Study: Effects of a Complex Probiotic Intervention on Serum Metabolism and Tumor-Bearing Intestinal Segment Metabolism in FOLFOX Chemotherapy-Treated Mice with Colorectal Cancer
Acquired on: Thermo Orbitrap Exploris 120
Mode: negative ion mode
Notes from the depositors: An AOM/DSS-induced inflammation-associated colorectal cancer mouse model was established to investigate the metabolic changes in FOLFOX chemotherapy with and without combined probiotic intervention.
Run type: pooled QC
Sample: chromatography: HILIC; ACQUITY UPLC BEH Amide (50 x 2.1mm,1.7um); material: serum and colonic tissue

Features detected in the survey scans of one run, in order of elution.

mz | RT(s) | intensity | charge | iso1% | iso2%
517.387 | 39 | 3.3e5 | - | - | -
295.226 | 39 | 3.1e5 | - | - | -
267.122 | 39 | 2.9e5 | - | - | -
930.569 | 39 | 2.9e5 | - | - | -
522.232 | 39 | 2.7e5 | - | - | -
317.211 | 39 | 2.7e5 | - | - | -
157.123 | 39 | 2.7e5 | - | - | -
105.019 | 39 | 2.4e5 | - | - | -
349.237 | 40 | 1.5e6 | 1 | 17 | -
201.149 | 40 | 1.3e6 | - | - | -
283.190 | 40 | 1.2e6 | - | - | -
761.578 | 40 | 1.1e6 | - | - | -
101.060 | 40 | 1.0e6 | - | - | -
914.549 | 40 | 1.0e6 | 1 | 48 | -
119.034 | 40 | 1.0e6 | - | - | -
173.008 | 40 | 8.8e5 | - | - | -
147.011 | 40 | 8.8e5 | - | - | -
132.074 | 40 | 7.7e5 | - | - | -
377.232 | 40 | 7.1e5 | - | - | -
794.536 | 40 | 6.6e5 | - | - | -
161.045 | 40 | 6.1e5 | - | - | -
994.619 | 40 | 5.5e5 | 1 | 67 | -
251.095 | 40 | 5.5e5 | - | - | -
496.272 | 40 | 5.4e5 | - | - | -
145.014 | 40 | 4.9e5 | - | - | -
234.063 | 40 | 4.9e5 | - | - | -
142.998 | 40 | 4.8e5 | - | - | -
214.144 | 40 | 4.8e5 | - | - | -
491.372 | 40 | 4.6e5 | - | - | -
455.263 | 40 | 4.3e5 | - | - | -
874.574 | 40 | 3.8e5 | - | - | -
233.029 | 40 | 3.5e5 | - | - | -
83.013 | 40 | 3.5e5 | - | - | -
279.159 | 40 | 3.3e5 | - | - | -
910.598 | 40 | 3.2e5 | - | - | -
471.345 | 40 | 3.1e5 | - | - | -
162.055 | 40 | 2.9e5 | - | - | -
249.148 | 40 | 2.9e5 | - | - | -
79.957 | 40 | 2.6e5 | - | - | -
856.566 | 40 | 2.5e5 | - | - | -
339.198 | 40 | 2.1e5 | - | - | -
832.563 | 40 | 2.0e5 | - | - | -
237.060 | 40 | 1.8e6 | - | - | -
250.111 | 40 | 1.8e6 | - | - | -
555.271 | 40 | 1.6e6 | 1 | 34 | -
80.916 | 40 | 1.3e6 | - | - | -
511.253 | 40 | 1.3e6 | - | - | -
461.310 | 40 | 1.2e6 | 1 | 35 | -
78.919 | 40 | 1.1e6 | - | - | -
255.079 | 40 | 1.0e6 | 2 | 33 | -
157.086 | 40 | 8.4e5 | - | - | -
962.630 | 40 | 7.4e5 | 1 | 58 | 44
299.076 | 40 | 7.3e5 | - | - | -
505.279 | 40 | 6.7e5 | - | - | -
239.077 | 40 | 5.7e5 | - | - | -
481.278 | 40 | 5.6e5 | - | - | -
926.608 | 40 | 5.5e5 | 1 | 65 | -
214.057 | 40 | 4.9e5 | - | - | -
223.045 | 40 | 4.4e5 | - | - | -
942.578 | 40 | 4.0e5 | - | - | -
195.050 | 40 | 3.9e5 | - | - | -
325.183 | 40 | 3.8e5 | - | - | -
557.286 | 40 | 3.8e5 | - | - | -
497.274 | 40 | 3.7e5 | - | - | -
172.990 | 40 | 3.6e5 | - | - | -
431.263 | 40 | 3.0e5 | - | - | -
1010.637 | 40 | 2.8e5 | - | - | -
127.948 | 40 | 2.8e5 | - | - | -
335.151 | 40 | 2.6e5 | - | - | -
249.024 | 40 | 2.4e5 | - | - | -
984.625 | 41 | 1.6e6 | 1 | 59 | 53
270.170 | 41 | 1.3e6 | - | - | -
447.204 | 41 | 1.2e6 | - | - | -
531.271 | 41 | 1.1e6 | - | - | -
513.269 | 41 | 8.4e5 | - | - | -
337.149 | 41 | 8.3e5 | - | - | -
245.117 | 41 | 7.7e5 | - | - | -
186.055 | 41 | 7.6e5 | - | - | -
483.307 | 41 | 6.9e5 | - | - | -
255.061 | 41 | 6.4e5 | - | - | -
369.300 | 41 | 6.3e5 | - | - | -
405.114 | 41 | 6.2e5 | - | - | -
507.306 | 41 | 6.1e5 | - | - | -
190.035 | 41 | 5.3e5 | - | - | -
184.061 | 41 | 4.9e5 | - | - | -
435.222 | 41 | 3.8e5 | - | - | -
185.017 | 41 | 3.6e5 | - | - | -
229.143 | 41 | 3.5e5 | - | - | -
191.001 | 41 | 2.9e5 | - | - | -
423.164 | 41 | 2.9e5 | - | - | -
520.245 | 41 | 2.8e5 | - | - | -
535.302 | 41 | 2.4e5 | - | - | -
485.250 | 41 | 2.0e5 | - | - | -
290.062 | 42 | 1.4e6 | - | - | -
331.077 | 42 | 1.2e6 | - | - | -
116.928 | 42 | 1.1e6 | - | - | -
265.040 | 42 | 8.0e5 | - | - | -
187.133 | 42 | 7.8e5 | - | - | -
309.069 | 42 | 7.1e5 | - | - | -
228.027 | 42 | 7.0e5 | - | - | -
296.061 | 42 | 5.1e5 | - | - | -
325.043 | 42 | 3.6e5 | - | - | -
102.019 | 42 | 3.4e5 | - | - | -
363.251 | 42 | 2.7e5 | - | - | -
230.024 | 42 | 2.7e5 | - | - | -
399.183 | 42 | 2.7e5 | - | - | -
409.306 | 42 | 2.3e5 | - | - | -
361.235 | 42 | 2.2e5 | - | - | -
236.078 | 42 | 1.9e5 | - | - | -
225.112 | 42 | 1.4e6 | 1 | 13 | -
375.252 | 42 | 1.3e6 | 1 | 29 | -
172.957 | 42 | 9.2e5 | - | - | -
553.300 | 42 | 8.6e5 | 1 | 29 | -
247.133 | 42 | 5.3e5 | - | - | -
871.686 | 42 | 4.4e5 | 1 | 58 | -
403.159 | 42 | 3.7e5 | - | - | -
297.065 | 42 | 3.2e5 | - | - | -
314.983 | 42 | 2.6e5 | - | - | -
255.159 | 43 | 1.1e6 | - | - | -
191.072 | 43 | 5.0e5 | - | - | -
232.924 | 43 | 5.0e5 | - | - | -
250.967 | 43 | 4.4e5 | - | - | -
751.440 | 43 | 3.4e5 | - | - | -
900.597 | 43 | 3.3e5 | - | - | -
367.284 | 43 | 3.1e5 | - | - | -
277.073 | 43 | 2.7e5 | - | - | -
91.040 | 43 | 2.4e5 | - | - | -
196.994 | 43 | 1.8e5 | - | - | -
389.289 | 43 | 1.3e5 | - | - | -
91.055 | 44 | 7.8e5 | - | - | -
313.092 | 44 | 7.3e5 | 1 | 24 | -
151.061 | 44 | 5.0e5 | - | - | -
309.118 | 44 | 3.5e5 | - | - | -
267.071 | 44 | 2.8e5 | - | - | -
902.545 | 44 | 1.6e5 | - | - | -
180.033 | 44 | 9.4e5 | - | - | -
315.082 | 44 | 7.9e5 | - | - | -
135.045 | 44 | 4.2e5 | - | - | -
172.036 | 44 | 3.1e5 | - | - | -
97.004 | 44 | 3.0e5 | - | - | -
448.207 | 44 | 1.4e5 | - | - | -
869.673 | 44 | 1.0e5 | - | - | -
140.010 | 45 | 1.3e6 | - | - | -
183.015 | 45 | 3.3e5 | - | - | -
249.062 | 45 | 2.8e5 | - | - | -
217.047 | 45 | 1.9e5 | - | - | -
215.041 | 45 | 1.8e5 | - | - | -
834.581 | 45 | 1.7e5 | - | - | -
231.076 | 45 | 1.3e5 | - | - | -
846.578 | 46 | 1.5e6 | - | - | -
537.287 | 46 | 4.1e5 | 1 | 34 | -
871.582 | 46 | 3.5e5 | - | - | -
849.595 | 46 | 2.5e5 | - | - | -
261.052 | 46 | 2.1e5 | - | - | -
281.138 | 46 | 1.9e5 | - | - | -
87.000 | 46 | 1.5e5 | - | - | -
926.563 | 46 | 1.5e5 | - | - | -
142.975 | 46 | 1.0e5 | - | - | -
872.598 | 46 | 1.6e6 | 1 | 56 | -
87.005 | 46 | 7.6e5 | - | - | -
211.133 | 46 | 4.7e5 | - | - | -
245.042 | 46 | 1.4e5 | - | - | -
383.206 | 46 | 9.0e4 | - | - | -
240.035 | 47 | 9.9e5 | - | - | -
218.045 | 47 | 8.3e5 | 1 | 17 | -
253.030 | 47 | 4.0e5 | - | - | -
133.050 | 47 | 4.0e5 | - | - | -
127.001 | 47 | 3.8e5 | - | - | -
483.272 | 47 | 3.0e5 | - | - | -
87.030 | 47 | 1.9e5 | - | - | -
297.152 | 47 | 1.4e5 | - | - | -
93.841 | 47 | 9.8e4 | - | - | -
323.018 | 47 | 9.5e4 | - | - | -
228.008 | 47 | 7.8e4 | - | - | -
870.579 | 48 | 5.9e5 | - | - | -
892.562 | 48 | 3.5e5 | - | - | -
207.059 | 48 | 3.4e5 | - | - | -
896.598 | 48 | 3.3e5 | 1 | 64 | -
236.004 | 48 | 2.9e5 | - | - | -
162.939 | 48 | 2.0e5 | - | - | -
789.574 | 48 | 1.7e5 | - | - | -
894.575 | 48 | 1.7e5 | 1 | 56 | -
591.352 | 48 | 1.7e5 | - | - | -
954.559 | 48 | 1.6e5 | 1 | 52 | -
956.575 | 48 | 1.4e5 | - | - | -
205.043 | 48 | 1.3e5 | - | - | -
900.686 | 48 | 1.3e5 | - | - | -
835.586 | 48 | 1.3e5 | - | - | -
387.966 | 48 | 1.2e5 | - | - | -
149.944 | 48 | 1.2e5 | - | - | -
336.225 | 48 | 1.2e5 | - | - | -
315.216 | 48 | 4.4e5 | - | - | -
137.035 | 48 | 3.1e5 | - | - | -
397.013 | 48 | 2.8e5 | - | - | -
354.235 | 48 | 2.4e5 | - | - | -
875.617 | 48 | 2.4e5 | - | - | -
445.295 | 48 | 2.0e5 | - | - | -
412.987 | 48 | 1.8e5 | - | - | -
383.290 | 48 | 1.4e5 | - | - | -
371.993 | 48 | 1.0e5 | - | - | -
365.267 | 48 | 1.0e5 | - | - | -
416.227 | 48 | 9.3e4 | - | - | -
927.572 | 48 | 8.4e4 | - | - | -
868.561 | 49 | 3.8e5 | 1 | 65 | -
87.014 | 49 | 1.8e5 | - | - | -
293.050 | 49 | 1.8e5 | - | - | -
920.596 | 49 | 1.7e5 | - | - | -
386.080 | 49 | 1.7e5 | - | - | -
153.055 | 49 | 1.6e5 | - | - | -
165.019 | 49 | 1.6e5 | - | - | -
265.074 | 49 | 1.1e5 | - | - | -
313.201 | 49 | 1.0e5 | - | - | -
214.978 | 49 | 9.3e4 | - | - | -
169.011 | 50 | 1.7e6 | 1 | 6 | -
280.066 | 50 | 1.6e6 | 1 | 12 | -
87.012 | 50 | 1.0e6 | - | - | -
239.091 | 50 | 6.7e5 | - | - | -
577.372 | 50 | 3.1e5 | 1 | 35 | -
417.139 | 50 | 2.3e5 | - | - | -
349.089 | 50 | 1.9e5 | - | - | -
432.222 | 50 | 1.6e5 | - | - | -
221.081 | 50 | 1.3e5 | - | - | -
465.284 | 50 | 1.2e5 | - | - | -
369.227 | 50 | 1.6e6 | 1 | 19 | -
146.965 | 50 | 1.3e6 | - | - | -
212.980 | 50 | 1.3e6 | - | - | -
112.015 | 50 | 1.1e6 | - | - | -
341.268 | 50 | 1.1e6 | 1 | 24 | -
200.128 | 50 | 7.0e5 | - | - | -
359.188 | 50 | 5.9e5 | - | - | -
155.020 | 50 | 5.0e5 | - | - | -
184.985 | 50 | 4.9e5 | - | - | -
187.046 | 50 | 4.8e5 | - | - | -
321.136 | 50 | 4.6e5 | - | - | -
375.180 | 50 | 4.0e5 | - | - | -
195.087 | 50 | 3.7e5 | - | - | -
157.050 | 50 | 3.6e5 | - | - | -
297.045 | 50 | 2.1e5 | - | - | -
235.045 | 50 | 1.6e5 | - | - | -
344.959 | 50 | 1.4e5 | - | - | -
114.936 | 50 | 1.4e5 | - | - | -
218.988 | 50 | 1.2e5 | - | - | -
253.055 | 50 | 1.1e5 | - | - | -
355.248 | 50 | 1.1e5 | - | - | -
234.961 | 50 | 1.1e5 | - | - | -
417.001 | 50 | 9.5e4 | - | - | -
199.022 | 50 | 9.2e4 | - | - | -
326.186 | 50 | 8.9e4 | - | - | -
431.209 | 50 | 8.8e4 | - | - | -
378.175 | 50 | 7.9e4 | - | - | -
339.253 | 51 | 1.2e6 | - | - | -
353.232 | 51 | 1.0e6 | - | - | -
255.046 | 51 | 1.0e6 | - | - | -
171.986 | 51 | 6.3e5 | - | - | -
278.051 | 51 | 5.1e5 | - | - | -
367.211 | 51 | 5.0e5 | 1 | 28 | -
331.190 | 51 | 4.7e5 | - | - | -
300.986 | 51 | 3.3e5 | - | - | -
307.004 | 51 | 3.3e5 | - | - | -
135.066 | 51 | 2.7e5 | - | - | -
187.959 | 51 | 2.4e5 | - | - | -
899.680 | 51 | 2.2e5 | - | - | -
893.565 | 51 | 2.1e5 | - | - | -
143.071 | 51 | 2.1e5 | - | - | -
595.492 | 51 | 1.7e5 | - | - | -
489.357 | 51 | 1.4e5 | - | - | -
250.056 | 51 | 1.3e5 | - | - | -
467.372 | 51 | 1.1e5 | - | - | -
190.050 | 51 | 9.7e4 | - | - | -
328.043 | 51 | 9.2e4 | - | - | -
119.946 | 51 | 8.8e4 | - | - | -
243.159 | 51 | 8.5e4 | - | - | -
448.949 | 51 | 8.1e4 | - | - | -
99.008 | 52 | 9.9e5 | - | - | -
174.055 | 52 | 7.5e5 | - | - | -
254.014 | 52 | 6.0e5 | - | - | -
325.237 | 52 | 5.1e5 | - | - | -
272.992 | 52 | 4.0e5 | - | - | -
329.232 | 52 | 3.6e5 | - | - | -
399.183 | 52 | 3.2e5 | - | - | -
170.996 | 52 | 3.1e5 | - | - | -
299.185 | 52 | 2.6e5 | - | - | -
319.121 | 52 | 2.2e5 | - | - | -
130.066 | 52 | 2.2e5 | - | - | -
322.977 | 52 | 1.5e5 | - | - | -
432.975 | 52 | 1.5e5 | - | - | -
285.009 | 52 | 1.1e5 | - | - | -
257.175 | 52 | 1.2e6 | 1 | 15 | -
244.997 | 52 | 5.5e5 | - | - | -
327.253 | 52 | 4.6e5 | - | - | -
261.024 | 52 | 2.4e5 | - | - | -
345.093 | 52 | 1.9e5 | - | - | -
859.531 | 52 | 1.4e5 | - | - | -
395.169 | 52 | 1.3e5 | - | - | -
295.066 | 52 | 1.3e5 | - | - | -
120.020 | 52 | 9.0e4 | - | - | -
259.190 | 53 | 4.1e5 | - | - | -
301.092 | 53 | 3.2e5 | - | - | -
361.113 | 53 | 3.0e5 | - | - | -
389.107 | 53 | 2.8e5 | - | - | -
287.185 | 53 | 2.3e5 | - | - | -
330.037 | 53 | 1.5e5 | - | - | -
329.010 | 53 | 9.0e4 | - | - | -
173.118 | 54 | 5.7e5 | - | - | -
377.268 | 54 | 4.5e5 | 1 | 29 | -
417.024 | 54 | 3.2e5 | - | - | -
257.077 | 54 | 2.6e5 | - | - | -
254.989 | 54 | 2.2e5 | - | - | -
324.064 | 54 | 2.0e5 | - | - | -
366.985 | 54 | 1.9e5 | - | - | -
392.006 | 54 | 1.7e5 | - | - | -
296.927 | 54 | 1.6e5 | - | - | -
344.984 | 54 | 1.3e5 | - | - | -
365.088 | 54 | 1.3e5 | - | - | -
437.073 | 54 | 9.7e4 | - | - | -
362.076 | 54 | 8.5e4 | - | - | -
323.002 | 54 | 9.4e5 | - | - | -
569.331 | 54 | 5.8e5 | 1 | 34 | -
210.043 | 54 | 5.3e5 | - | - | -
479.299 | 54 | 3.9e5 | 1 | 45 | -
294.929 | 54 | 2.2e5 | - | - | -
377.195 | 54 | 1.9e5 | - | - | -
138.019 | 54 | 1.9e5 | - | - | -
411.009 | 54 | 1.7e5 | - | - | -
487.271 | 54 | 1.5e5 | - | - | -
517.255 | 54 | 1.4e5 | - | - | -
296.984 | 54 | 1.4e5 | - | - | -
172.040 | 54 | 1.3e5 | - | - | -
229.019 | 54 | 1.3e5 | - | - | -
112.051 | 54 | 1.1e5 | - | - | -
208.028 | 54 | 1.1e5 | - | - | -
124.040 | 54 | 1.1e5 | - | - | -
377.052 | 54 | 1.1e5 | - | - | -
201.132 | 54 | 1.0e5 | - | - | -
254.219 | 54 | 8.2e4 | - | - | -
115.040 | 55 | 1.7e6 | - | - | -
518.002 | 55 | 1.7e6 | 1 | 16 | 9
954.590 | 55 | 1.3e6 | 1 | 55 | -
982.621 | 55 | 1.1e6 | 1 | 46 | 29
956.603 | 55 | 7.9e5 | 1 | 56 | 24
297.982 | 55 | 7.4e5 | - | - | -
137.986 | 55 | 6.4e5 | - | - | -
527.048 | 55 | 5.9e5 | 1 | 17 | -
873.065 | 55 | 4.9e5 | 1 | 31 | -
889.039 | 55 | 3.7e5 | - | - | -
285.963 | 55 | 3.5e5 | - | - | -
980.604 | 55 | 3.1e5 | 1 | 44 | -
978.588 | 55 | 3.1e5 | 1 | 61 | -
186.987 | 55 | 3.0e5 | - | - | -
857.091 | 55 | 2.9e5 | - | - | -
1002.590 | 55 | 2.5e5 | 1 | 64 | -
1006.620 | 55 | 2.1e5 | 1 | 76 | -
383.014 | 55 | 1.9e5 | - | - | -
930.588 | 55 | 1.9e5 | - | - | -
287.961 | 55 | 1.8e5 | - | - | -
631.056 | 55 | 1.6e5 | - | - | -
296.956 | 55 | 1.5e5 | - | - | -
958.042 | 55 | 1.4e5 | - | - | -
167.020 | 55 | 1.3e5 | - | - | -
507.036 | 55 | 1.2e5 | - | - | -
390.954 | 55 | 1.2e5 | - | - | -
634.927 | 55 | 1.2e5 | - | - | -
389.031 | 55 | 1.1e5 | - | - | -
374.981 | 55 | 1.1e5 | - | - | -
118.992 | 55 | 1.1e5 | - | - | -
989.990 | 55 | 9.8e4 | - | - | -
143.034 | 55 | 7.8e4 | - | - | -
154.025 | 56 | 1.9e6 | 1 | 6 | -
237.061 | 56 | 1.6e6 | 1 | 11 | -
502.028 | 56 | 1.2e6 | 1 | 18 | -
116.928 | 56 | 1.1e6 | - | - | -
669.019 | 56 | 1.1e6 | 1 | 24 | 16
279.034 | 56 | 7.9e5 | - | - | -
543.022 | 56 | 6.7e5 | 1 | 18 | -
533.976 | 56 | 6.7e5 | 1 | 22 | 14
139.001 | 56 | 4.6e5 | - | - | -
281.088 | 56 | 4.1e5 | - | - | -
121.999 | 56 | 4.0e5 | - | - | -
738.022 | 56 | 3.6e5 | - | - | -
229.143 | 56 | 3.3e5 | - | - | -
335.078 | 56 | 3.3e5 | - | - | -
149.027 | 56 | 3.0e5 | - | - | -
618.953 | 56 | 2.8e5 | - | - | -
753.996 | 56 | 2.4e5 | - | - | -
558.996 | 56 | 2.4e5 | - | - | -
127.014 | 56 | 2.3e5 | - | - | -
974.015 | 56 | 1.8e5 | - | - | -
411.039 | 56 | 1.7e5 | - | - | -
456.990 | 56 | 1.7e5 | - | - | -
117.928 | 56 | 1.5e5 | - | - | -
683.099 | 56 | 1.5e5 | - | - | -
162.982 | 56 | 1.4e5 | - | - | -
349.057 | 56 | 1.4e5 | - | - | -
171.052 | 56 | 1.2e5 | - | - | -
240.017 | 56 | 1.2e5 | - | - | -
295.007 | 56 | 1.2e5 | - | - | -
422.981 | 56 | 1.2e5 | - | - | -
72.561 | 56 | 1.1e5 | - | - | -
417.320 | 56 | 1.1e5 | - | - | -
86.032 | 56 | 9.5e4 | - | - | -
